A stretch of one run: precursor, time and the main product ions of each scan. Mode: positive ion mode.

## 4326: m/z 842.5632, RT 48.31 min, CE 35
331.296 2
465.288 4
533.339 48
534.354 15
535.346 71
549.308 100
550.301 14
551.308 3
681.438 3
705.342 3
745.566 2
773.390 6

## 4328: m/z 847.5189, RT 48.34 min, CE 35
351.244 6
413.313 2
499.278 3
519.290 61
569.293 100
570.308 2
685.654 2
691.374 2
760.432 2
777.365 4

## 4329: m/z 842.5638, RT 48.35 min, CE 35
465.184 4
533.275 84
534.279 43
535.299 62
549.296 100
550.311 22
551.247 3
679.446 2
681.537 3
705.464 3
745.385 2
773.521 6

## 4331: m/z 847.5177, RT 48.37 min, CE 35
351.262 6
499.235 3
519.304 58
569.309 100
570.281 2
685.500 3
760.476 3
777.406 4

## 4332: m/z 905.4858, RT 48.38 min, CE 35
405.210 2
465.232 6
519.379 8
627.310 48
681.376 100
682.525 2
743.415 12

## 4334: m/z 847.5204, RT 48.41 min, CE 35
351.234 5
413.312 2
499.342 2
519.324 52
569.342 100
570.466 2
685.455 3
691.425 2
760.473 4
777.386 4

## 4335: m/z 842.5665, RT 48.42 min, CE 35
533.352 100
534.313 42
535.349 5
549.325 60
550.338 26
679.374 3

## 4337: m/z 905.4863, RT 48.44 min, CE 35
405.177 3
465.263 12
519.343 7
627.307 100
681.347 100
682.444 2
743.470 19

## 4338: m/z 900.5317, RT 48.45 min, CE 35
539.389 31
540.311 63
555.897 17
557.939 21
587.037 16
643.290 16
659.484 45
703.285 22
726.366 19
753.446 37
814.507 22
815.453 22
841.622 100
842.521 87

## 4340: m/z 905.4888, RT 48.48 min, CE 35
405.156 3
465.270 10
519.316 6
627.307 100
628.236 3
681.370 69
682.462 2
743.523 15

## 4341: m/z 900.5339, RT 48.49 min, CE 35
539.934 27
540.539 29
541.567 21
643.740 16
659.369 29
687.904 16
725.491 18
769.493 16
777.095 36
814.562 15
832.771 20
841.170 65
841.789 48
842.528 100

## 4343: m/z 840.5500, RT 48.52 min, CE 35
315.211 2
533.286 89
549.292 100
679.391 4

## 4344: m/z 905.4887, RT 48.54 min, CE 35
405.169 3
465.255 12
519.332 5
627.308 100
628.321 3
681.362 58
682.454 2
743.419 14

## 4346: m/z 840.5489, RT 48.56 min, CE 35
533.303 73
549.286 100
679.442 4

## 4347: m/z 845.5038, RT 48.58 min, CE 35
535.300 14
551.318 12
683.492 2
689.468 3
707.440 3
729.424 3
733.476 3
747.429 11
759.403 100
775.434 3
776.456 3
827.466 29

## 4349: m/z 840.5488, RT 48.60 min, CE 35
533.317 70
549.292 100
679.498 4

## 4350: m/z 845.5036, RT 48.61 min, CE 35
535.291 14
551.353 12
683.490 2
689.409 4
707.534 4
729.489 3
747.407 11
759.411 100
775.379 4
776.335 3
827.483 30

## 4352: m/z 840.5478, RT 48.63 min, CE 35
371.320 2
533.350 65
549.288 100
679.461 2

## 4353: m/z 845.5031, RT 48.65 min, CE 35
535.328 18
551.276 15
683.423 2
689.348 3
707.332 4
729.408 3
747.442 11
758.737 8
759.434 100
775.463 4
776.406 3
799.549 2
826.731 5
827.501 31

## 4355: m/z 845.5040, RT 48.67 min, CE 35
519.321 3
535.325 17
551.292 15
683.445 3
689.347 2
707.359 3
729.392 3
733.427 2
747.396 13
759.392 100
775.382 4
776.399 2
826.661 5
827.519 30

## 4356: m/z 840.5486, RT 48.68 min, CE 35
371.407 2
533.293 77
549.314 100
605.385 2
679.495 4
780.400 3

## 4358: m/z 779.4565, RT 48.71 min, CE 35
283.256 3
469.256 3
501.240 100
519.313 57
617.488 2

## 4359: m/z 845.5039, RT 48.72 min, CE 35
519.315 7
533.321 4
535.289 25
536.323 4
550.600 4
551.365 19
553.336 3
567.264 4
746.932 4
747.541 10
759.396 100
775.340 5
826.473 11
827.513 35

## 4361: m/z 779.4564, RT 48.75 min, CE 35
283.226 2
469.254 2
501.278 100
519.305 47
617.415 2

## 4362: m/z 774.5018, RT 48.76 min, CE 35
453.310 6
465.292 14
466.341 11
527.466 20
545.321 42
550.353 9
577.364 16
609.570 16
610.562 46
611.474 100
612.488 55
689.102 10
755.694 20
756.428 41

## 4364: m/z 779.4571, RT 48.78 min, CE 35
283.255 2
469.264 3
501.277 100
519.303 46
617.437 2

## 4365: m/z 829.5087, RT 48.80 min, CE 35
465.224 5
535.326 100
759.408 9

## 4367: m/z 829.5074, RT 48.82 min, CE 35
465.261 5
535.300 100
759.395 8

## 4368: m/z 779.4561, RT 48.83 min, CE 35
283.242 3
469.316 3
501.258 100
519.306 43
617.446 3

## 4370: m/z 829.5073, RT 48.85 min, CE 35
465.318 5
535.341 100
759.461 8

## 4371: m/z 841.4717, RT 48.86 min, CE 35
533.347 100
534.320 2
549.288 89
679.440 4
823.506 5

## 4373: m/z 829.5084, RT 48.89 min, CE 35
465.376 6
535.329 100
759.435 9

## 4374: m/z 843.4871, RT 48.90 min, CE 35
451.201 2
465.305 2
531.334 11
533.344 10
534.326 16
535.327 51
549.290 32
550.299 15
551.357 4
731.393 2
745.419 13
773.432 5
825.488 100

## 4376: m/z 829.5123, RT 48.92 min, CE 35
465.291 5
535.294 100
759.451 9

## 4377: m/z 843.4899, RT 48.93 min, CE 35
331.276 3
465.333 2
531.286 11
533.354 7
534.320 9
535.329 50
549.303 30
550.300 11
551.299 3
705.359 2
745.436 14
773.427 5
825.450 100

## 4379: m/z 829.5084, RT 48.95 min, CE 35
465.319 6
535.329 100
759.447 9

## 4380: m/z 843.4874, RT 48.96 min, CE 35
331.287 3
531.382 12
533.313 7
534.332 6
535.318 43
549.290 28
550.287 9
551.284 3
731.388 2
745.401 14
757.418 3
773.384 4
825.468 100

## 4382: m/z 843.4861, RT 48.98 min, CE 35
331.297 2
465.305 3
531.293 11
533.334 6
534.335 9
535.329 45
549.316 28
550.354 9
551.388 3
745.435 14
756.929 2
757.549 9
773.470 5
825.482 100

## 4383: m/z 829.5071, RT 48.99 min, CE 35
465.259 5
535.327 100
759.441 8

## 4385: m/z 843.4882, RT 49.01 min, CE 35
531.356 10
533.316 10
534.385 8
535.345 39
549.322 26
550.338 7
551.335 8
676.443 2
731.383 3
745.385 14
757.369 45
773.457 5
825.467 100

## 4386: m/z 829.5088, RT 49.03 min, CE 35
465.231 5
535.303 100
536.337 2
759.440 9

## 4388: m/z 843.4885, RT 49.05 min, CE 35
531.413 5
533.336 17
534.425 4
535.409 20
549.287 14
550.348 3
551.382 15
731.446 2
745.414 13
757.405 100
773.445 3
825.457 70

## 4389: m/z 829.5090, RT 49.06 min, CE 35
465.279 5
535.330 100
536.316 2
759.468 9

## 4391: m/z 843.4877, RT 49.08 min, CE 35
533.260 14
534.735 2
535.361 5
549.316 5
551.254 13
745.395 7
757.369 100
825.494 35

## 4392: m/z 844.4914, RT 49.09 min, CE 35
533.344 18
534.403 5
535.379 6
549.295 4
551.333 18
552.376 4
745.454 8
746.414 4
757.421 100
758.440 35
825.462 34
826.498 15

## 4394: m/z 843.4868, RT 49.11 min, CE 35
533.292 12
535.452 2
551.260 13
745.417 6
757.378 100
825.482 28

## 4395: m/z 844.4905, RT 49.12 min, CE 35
533.309 22
534.328 7
535.355 4
549.348 3
551.292 24
552.344 7
745.454 8
746.461 5
757.404 100
758.439 65
825.480 27
826.489 21

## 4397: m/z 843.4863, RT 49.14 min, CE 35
533.298 11
551.311 12
745.412 5
757.379 100
825.482 24

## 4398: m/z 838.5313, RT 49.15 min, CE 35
349.205 35
508.386 33
543.254 87
611.442 42
615.343 54
623.431 100
657.481 36
708.422 33
724.453 45
733.212 90
734.319 36
764.885 93
819.331 35
820.265 68

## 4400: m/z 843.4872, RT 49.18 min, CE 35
533.350 11
551.273 13
727.430 2
745.448 6
757.411 100
825.444 25

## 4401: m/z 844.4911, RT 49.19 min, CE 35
533.321 20
534.313 6
551.333 24
552.337 7
745.418 7
746.438 4
757.420 100
758.446 62
825.516 23
826.496 17

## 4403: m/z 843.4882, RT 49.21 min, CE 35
533.329 12
551.291 14
745.412 6
757.397 100
797.445 2
825.504 22

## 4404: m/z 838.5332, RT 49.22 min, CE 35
504.421 100
568.406 41
570.586 38
611.699 47
612.418 57
657.382 61
734.431 68
751.266 41
764.579 39
785.644 49
791.504 45
806.004 75
819.953 63
820.640 52

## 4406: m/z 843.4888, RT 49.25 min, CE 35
533.311 10
551.312 13
745.449 6
757.403 100
797.572 2
825.456 23

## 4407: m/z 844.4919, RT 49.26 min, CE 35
533.350 17
534.354 5
551.299 22
552.351 7
745.463 6
746.443 4
757.425 100
758.443 44
797.470 3
825.495 23
826.499 12

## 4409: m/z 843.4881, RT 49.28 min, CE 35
533.292 12
551.315 15
745.458 5
757.395 100
797.455 4
825.446 24

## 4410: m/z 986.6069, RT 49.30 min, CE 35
497.366 4
569.312 9
659.406 44
729.427 5
731.324 100
825.587 14
917.414 2

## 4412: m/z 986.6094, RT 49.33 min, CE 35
497.453 8
569.305 17
659.403 67
660.381 3
661.262 3
681.385 3
729.434 7
730.888 18
731.494 100
824.442 2
825.545 23
831.745 3
857.359 2
917.596 3

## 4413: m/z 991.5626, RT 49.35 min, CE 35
405.280 3
519.326 10
551.378 8
615.409 5
681.370 100
682.290 3
713.349 73
829.491 17
879.463 3
893.458 9

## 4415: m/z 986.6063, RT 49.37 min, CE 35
347.271 3
405.154 4
455.347 2
497.369 3
569.417 13
659.399 46
661.321 3
729.345 7
731.361 100
824.972 4
825.598 14
917.487 3
967.683 2

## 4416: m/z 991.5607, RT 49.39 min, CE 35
347.243 2
405.266 3
453.226 2
519.328 11
551.321 10
601.358 2
615.405 6
681.380 96
713.364 100
714.365 3
829.516 20
879.458 3
893.571 9

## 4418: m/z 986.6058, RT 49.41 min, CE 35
347.309 2
405.123 2
497.441 5
569.459 12
659.391 52
661.323 3
663.673 2
729.334 9
731.429 100
823.475 3
825.514 21
887.416 3
917.488 6
967.642 3

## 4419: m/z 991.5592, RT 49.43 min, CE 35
405.209 3
453.313 2
519.331 8
551.301 10
601.452 3
615.297 7
681.380 77
682.431 2
713.333 100
714.314 3
829.498 19
879.471 4
893.485 7

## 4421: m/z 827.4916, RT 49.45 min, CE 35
315.282 3
465.275 4
533.298 85
534.229 3
535.303 100
536.301 2
665.425 3
757.360 7

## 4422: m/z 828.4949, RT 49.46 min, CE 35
315.342 2
465.297 5
533.290 85
534.334 25
535.297 100
536.333 28
665.440 3
757.394 6
758.424 3

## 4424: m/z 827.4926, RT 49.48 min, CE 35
315.339 2
465.275 5
533.320 84
535.308 100
665.484 3
757.379 7

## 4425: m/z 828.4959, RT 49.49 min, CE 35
315.272 3
465.285 5
533.360 89
534.492 29
535.377 100
536.331 25
665.445 3
757.415 7
758.455 3

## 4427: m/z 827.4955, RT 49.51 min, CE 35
315.222 2
465.270 5
533.335 77
535.304 100
665.515 2
757.386 7

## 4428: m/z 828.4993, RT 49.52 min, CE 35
465.268 6
533.317 78
534.322 23
535.303 100
536.321 30
665.475 2
757.409 6
758.444 3

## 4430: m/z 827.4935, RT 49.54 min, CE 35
315.196 2
465.271 5
533.342 73
535.311 100
536.298 2
665.396 2
757.416 7

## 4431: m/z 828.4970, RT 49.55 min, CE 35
315.237 2
465.279 5
533.355 75
534.345 18
535.316 100
536.299 27
665.460 2
757.414 7
758.432 3

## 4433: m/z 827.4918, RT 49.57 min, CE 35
315.222 2
465.260 5
533.317 76
534.706 6
535.317 100
665.414 2
757.391 8

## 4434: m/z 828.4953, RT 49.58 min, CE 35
315.286 2
465.324 5
533.354 70
534.342 21
535.334 100
536.333 27
665.483 2
757.412 6
758.427 3

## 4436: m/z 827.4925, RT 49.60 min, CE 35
465.255 5
533.329 64
535.299 100
665.573 2
757.409 8

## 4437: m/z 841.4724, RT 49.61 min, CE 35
531.381 14
533.306 53
549.316 43
679.405 2
729.369 3
743.388 17
771.420 2
823.484 100

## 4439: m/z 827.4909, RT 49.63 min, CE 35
315.316 2
465.243 5
533.313 63
535.298 100
536.261 2
757.393 7

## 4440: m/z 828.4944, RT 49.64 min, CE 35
315.241 2
465.291 5
533.313 66
534.327 20
535.328 100
536.325 26
665.479 2
757.390 6
758.399 3

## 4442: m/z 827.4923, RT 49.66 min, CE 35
315.195 2
465.232 4
533.328 62
535.337 100
757.416 7

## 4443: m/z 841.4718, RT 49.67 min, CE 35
531.311 15
533.312 50
549.312 44
729.453 3
743.422 18
771.403 2
823.470 100

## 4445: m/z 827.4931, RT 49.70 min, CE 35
465.352 5
533.312 66
535.302 100
665.461 3
757.427 8

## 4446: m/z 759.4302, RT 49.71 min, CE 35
481.226 62
519.330 100
691.437 9

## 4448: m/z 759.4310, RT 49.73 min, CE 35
481.228 81
519.302 100
597.498 2
691.456 9

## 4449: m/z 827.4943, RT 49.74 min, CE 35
315.205 2
465.233 5
533.329 64
535.284 100
665.472 2
757.396 7

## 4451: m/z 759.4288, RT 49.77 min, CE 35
481.279 100
519.331 99
691.437 9

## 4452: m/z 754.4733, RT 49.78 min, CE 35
297.220 4
335.342 4
447.468 4
483.500 4
489.400 13
495.467 16
501.364 8
539.471 31
557.357 100
575.372 15
701.384 18
718.985 9
719.591 8
735.195 4

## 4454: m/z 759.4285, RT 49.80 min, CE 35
481.230 100
519.276 75
691.456 8

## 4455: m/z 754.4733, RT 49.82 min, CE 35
297.274 7
335.342 7
447.355 6
489.450 19
495.272 16
501.430 9
521.400 4
529.446 6
539.481 33
557.448 100
575.316 14
701.403 15
719.151 17
735.592 6

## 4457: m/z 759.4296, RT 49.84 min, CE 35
481.239 100
519.320 65
691.403 9

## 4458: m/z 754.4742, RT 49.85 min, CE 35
297.157 7
335.161 6
447.326 5
489.446 18
495.284 21
500.503 4
501.410 11
529.214 6
539.504 33
557.333 100
575.395 15
701.402 14
719.320 25
736.467 4

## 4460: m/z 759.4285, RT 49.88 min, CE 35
481.262 100
519.333 61
691.499 10

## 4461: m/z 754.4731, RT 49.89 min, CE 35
297.204 5
335.249 6
485.300 7
489.396 19
495.339 40
501.232 27
521.348 7
539.391 37
553.506 9
557.430 100
575.379 17
701.442 14
719.198 27
736.324 8

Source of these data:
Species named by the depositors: Eucommia ulmoides
MS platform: LTQ-FT (Thermo Fisher Scientific)
Sample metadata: tissue: leaf; organism: Eucommia ulmoides; isolate: KDRI2022_SE33_EU0001
Dataset: Eucommia ulmoides leaf metabolite analysis
